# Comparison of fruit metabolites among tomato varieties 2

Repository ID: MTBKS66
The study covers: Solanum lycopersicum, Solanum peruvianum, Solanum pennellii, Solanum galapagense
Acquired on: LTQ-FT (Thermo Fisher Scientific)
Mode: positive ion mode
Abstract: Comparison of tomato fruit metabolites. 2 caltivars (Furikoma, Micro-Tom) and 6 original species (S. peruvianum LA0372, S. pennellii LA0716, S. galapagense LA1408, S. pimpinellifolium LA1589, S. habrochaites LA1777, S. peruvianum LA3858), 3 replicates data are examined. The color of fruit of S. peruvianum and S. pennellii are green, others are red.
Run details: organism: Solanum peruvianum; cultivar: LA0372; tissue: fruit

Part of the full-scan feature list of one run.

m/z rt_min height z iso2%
379.038 9.33 4.8e4 - -
266.232 9.36 2.1e4 - -
1002.942 9.36 8.5e3 - -
143.118 9.36 7.7e3 - -
604.621 9.36 6.7e3 - -
541.281 9.42 9.5e3 - -
619.044 9.42 4.9e3 - -
195.088 9.45 2.0e4 - -
376.041 9.45 1.9e4 1 -
907.928 9.45 6.0e3 - -
811.435 9.45 4.0e3 - -
609.308 9.45 2.9e3 - -
207.159 9.48 1.1e4 - -
1101.726 9.48 3.9e3 - -
907.430 9.51 1.5e4 - -
469.353 9.51 6.3e3 - -
198.185 9.54 1.3e4 - -
281.008 9.54 8.1e3 - -
266.233 9.59 2.1e4 - -
195.088 9.59 1.9e4 - -
177.534 9.59 5.5e3 - -
378.045 9.59 4.3e3 - -
239.212 9.62 3.7e3 - -
204.087 9.68 7.6e3 - -
163.060 9.68 5.5e3 - -
609.240 9.68 3.1e3 - -
235.182 9.74 1.4e4 - -
195.088 9.76 1.7e4 - -
469.354 9.79 1.3e4 - -
198.185 9.79 1.3e4 - -
391.284 9.79 9.6e3 - -
609.290 9.82 2.3e4 - -
810.432 9.82 9.8e3 2 -
294.264 9.85 3.1e4 - -
610.273 9.85 2.4e4 - -
612.207 9.85 8.7e3 - -
610.211 9.85 6.5e3 - -
236.164 9.85 5.1e3 - -
378.045 9.88 6.1e3 - -
234.061 9.96 4.5e4 - -
